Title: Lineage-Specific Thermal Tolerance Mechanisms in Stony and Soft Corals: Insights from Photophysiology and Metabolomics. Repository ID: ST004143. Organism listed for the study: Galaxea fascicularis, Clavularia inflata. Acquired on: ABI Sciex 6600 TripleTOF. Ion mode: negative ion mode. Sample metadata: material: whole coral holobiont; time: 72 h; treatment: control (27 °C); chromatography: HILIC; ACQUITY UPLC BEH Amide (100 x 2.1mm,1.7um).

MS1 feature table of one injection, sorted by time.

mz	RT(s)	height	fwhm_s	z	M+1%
99.020	595	8.2e6	6	-	-
87.020	595	7.9e6	3	-	-
113.036	595	2.0e6	3	-	-
95.025	595	1.9e6	28	-	-
124.052	595	1.8e6	7	-	-
256.961	595	8.9e5	13	-	-
118.005	596	1.6e6	11	-	-
76.970	596	6.5e5	13	-	-
126.971	597	6.5e6	9	-	-
79.030	597	5.2e6	7	-	-
98.025	597	3.1e6	8	-	-
94.981	597	2.4e6	5	-	-
109.041	597	2.1e6	6	-	-
82.041	597	5.6e6	12	-	-
246.981	597	6.7e5	11	-	-
99.020	598	8.4e6	13	-	-
73.041	598	9.2e5	250	-	-
486.250	599	1.5e6	3	-	-
74.025	599	1.3e6	40	-	-
87.020	599	9.9e6	5	-	-
106.041	599	7.9e6	7	-	-
86.000	599	2.5e6	3	-	-
79.030	600	6.9e6	3	-	-
91.030	601	1.1e7	5	-	-
93.009	601	4.8e6	5	-	-
98.025	601	3.1e6	6	1	5
254.031	601	7.2e5	53	-	-
106.041	603	9.0e6	3	-	-
79.030	603	8.3e6	3	-	-
109.041	603	2.5e6	8	-	-
90.010	605	2.0e6	14	-	-
105.046	605	3.2e6	5	-	-
136.023	606	8.5e5	19	-	-
82.041	607	5.3e6	3	-	-
124.052	607	1.9e6	15	1	11
106.005	607	1.3e6	18	-	-
93.009	607	5.8e6	5	-	-
122.036	607	1.6e6	21	-	-
405.278	608	1.3e6	5	-	-
412.250	608	1.2e6	5	-	-
301.217	608	9.5e5	5	-	-
470.255	608	7.3e5	7	-	-
106.041	609	1.1e7	6	-	-
82.030	609	3.9e6	42	-	-
112.015	609	3.6e6	37	-	-
95.025	609	2.5e6	12	-	-
93.046	609	6.7e5	31	-	-
79.030	610	9.9e6	9	-	-
86.025	610	2.0e6	22	-	-
303.233	611	3.8e6	2	-	-
279.233	611	1.4e6	5	-	-
486.250	611	1.3e6	5	-	-
281.249	611	1.3e6	5	-	-
94.030	611	6.8e5	39	-	-
87.020	611	1.3e7	13	-	-
336.899	612	1.4e6	17	1	26
106.041	613	1.1e7	4	-	-
135.020	613	1.1e7	19	-	-
99.020	613	8.7e6	5	-	-
93.009	613	8.2e6	5	-	-
105.046	613	3.7e6	32	1	8
96.057	613	1.5e6	82	-	-
82.041	614	5.8e6	8	-	-
109.041	614	2.9e6	12	-	-
276.932	615	1.2e6	15	-	-
258.921	615	2.3e6	13	-	-
339.927	615	6.6e5	13	-	-
122.000	616	3.5e6	10	-	-
121.004	616	2.2e6	13	-	-
110.000	616	1.7e6	13	-	-
81.046	617	1.0e6	20	-	-
106.041	618	1.4e7	8	-	-
94.981	618	1.0e7	11	-	-
95.025	618	3.2e6	11	-	-
122.036	618	3.1e6	44	-	-
79.030	619	1.2e7	17	-	-
93.009	619	1.1e7	7	-	-
108.020	619	9.3e6	8	-	-
114.010	619	2.5e6	4	-	-
99.020	619	8.8e6	9	-	-
82.041	619	5.3e6	27	-	-
109.004	619	4.8e6	14	-	-
103.015	620	5.5e6	18	-	-
121.004	621	3.2e6	5	-	-
128.968	622	8.5e6	11	-	-
109.004	623	5.8e6	3	-	-
122.000	623	6.1e6	7	-	-
86.000	623	3.0e6	15	-	-
91.030	624	1.4e7	2	-	-
93.009	624	1.0e7	8	-	-
95.025	624	2.8e6	88	-	-
149.991	624	8.0e5	9	-	-
79.018	624	7.2e5	11	-	-
106.041	624	1.3e7	7	-	-
89.014	624	6.8e6	15	1	7
114.010	624	3.2e6	3	-	-
103.015	627	6.7e6	8	-	-
377.804	627	1.2e6	24	-	-
184.938	627	6.7e5	35	-	-
91.030	628	1.4e7	5	-	-
135.945	628	1.2e7	10	-	-
128.968	628	1.0e7	6	-	-
108.020	628	8.9e6	9	-	-
109.942	628	6.8e5	21	-	-
135.945	630	1.2e7	5	1	3
106.041	630	1.2e7	5	-	-
128.968	630	1.0e7	5	-	-
122.000	630	7.2e6	19	-	-
103.015	630	7.1e6	5	-	-
109.004	630	6.9e6	11	-	-
110.000	630	2.5e6	27	-	-
139.938	630	8.2e5	22	-	-
161.914	630	6.6e5	15	-	-
91.030	630	1.3e7	4	-	-
93.009	630	8.8e6	4	-	-
110.940	630	3.3e6	10	-	-
188.398	630	2.8e6	20	2	15
304.812	631	1.2e6	20	-	-
99.020	632	8.3e6	11	-	-
87.020	633	7.2e6	5	-	-
121.004	633	3.5e6	53	-	-
305.820	633	7.5e5	24	-	-
149.991	634	6.8e5	5	-	-
128.968	635	8.7e6	4	-	-
99.020	635	7.9e6	4	-	-
136.943	635	2.7e6	30	-	-
184.000	635	9.9e5	19	-	-
109.004	635	5.8e6	6	-	-
93.009	636	9.4e6	7	-	-
114.010	636	3.3e6	3	-	-
87.020	637	8.1e6	4	-	-
91.030	638	1.4e7	6	-	-
79.030	638	8.5e6	10	-	-
91.013	640	1.1e6	5	-	-
140.025	640	9.7e5	3	-	-
87.020	641	9.3e6	6	-	-
103.015	641	6.8e6	11	-	-
106.041	642	1.3e7	11	-	-
93.009	642	1.1e7	5	-	-
114.010	642	2.6e6	2	-	-
74.004	642	1.1e6	57	-	-
113.015	642	6.7e5	8	-	-
79.030	643	1.1e7	6	-	-
99.020	643	8.2e6	9	-	-
103.015	645	6.9e6	6	-	-
82.041	645	4.6e6	4	-	-
99.020	646	8.9e6	5	-	-
122.000	647	5.2e6	5	-	-
106.041	648	1.3e7	5	-	-
79.030	648	1.2e7	12	-	-
93.009	648	1.1e7	5	-	-
87.020	648	1.0e7	5	-	-
114.010	648	2.8e6	3	1	11
112.015	649	4.1e6	32	-	-
122.000	649	5.2e6	7	-	-
99.020	651	8.5e6	6	-	-
109.004	651	4.9e6	5	-	-
93.009	652	1.0e7	6	-	-
87.020	653	1.1e7	7	1	3
103.015	653	7.1e6	5	-	-
82.041	653	4.3e6	3	-	-
82.030	653	3.5e6	34	-	-
109.041	653	2.6e6	24	-	-
106.041	655	1.2e7	7	-	-
109.004	656	5.3e6	3	-	-
94.981	657	7.8e6	63	-	-
79.030	658	1.0e7	4	-	-
82.041	658	4.5e6	4	-	-
100.999	658	4.0e6	43	-	-
105.046	658	2.8e6	43	-	-
122.000	659	5.2e6	6	-	-
93.009	660	1.0e7	3	-	-
99.020	661	9.3e6	17	-	-
106.041	662	1.2e7	18	-	-
93.009	662	1.1e7	11	-	-
109.004	662	5.1e6	6	-	-
114.010	662	2.6e6	2	-	-
112.015	662	3.3e6	8	-	-
82.030	664	3.3e6	13	-	-
109.004	666	5.3e6	7	-	-
114.010	666	2.3e6	5	-	-
82.041	667	4.5e6	3	-	-
122.000	668	5.7e6	9	-	-
114.010	672	2.4e6	4	-	-
103.015	673	1.0e7	13	-	-
122.000	673	6.2e6	3	-	-
82.041	673	4.5e6	7	-	-
114.010	676	2.8e6	5	-	-
99.020	676	9.3e6	11	-	-
122.000	677	6.1e6	3	-	-
112.015	677	3.6e6	10	-	-
106.041	678	1.1e7	12	-	-
82.041	680	4.3e6	5	-	-
112.015	680	3.3e6	4	-	-
82.030	680	3.4e6	11	-	-
114.010	682	2.4e6	3	-	-
103.015	685	1.1e7	7	-	-
128.968	685	9.7e6	27	-	-
128.968	688	9.7e6	4	-	-
82.041	688	4.0e6	3	1	5
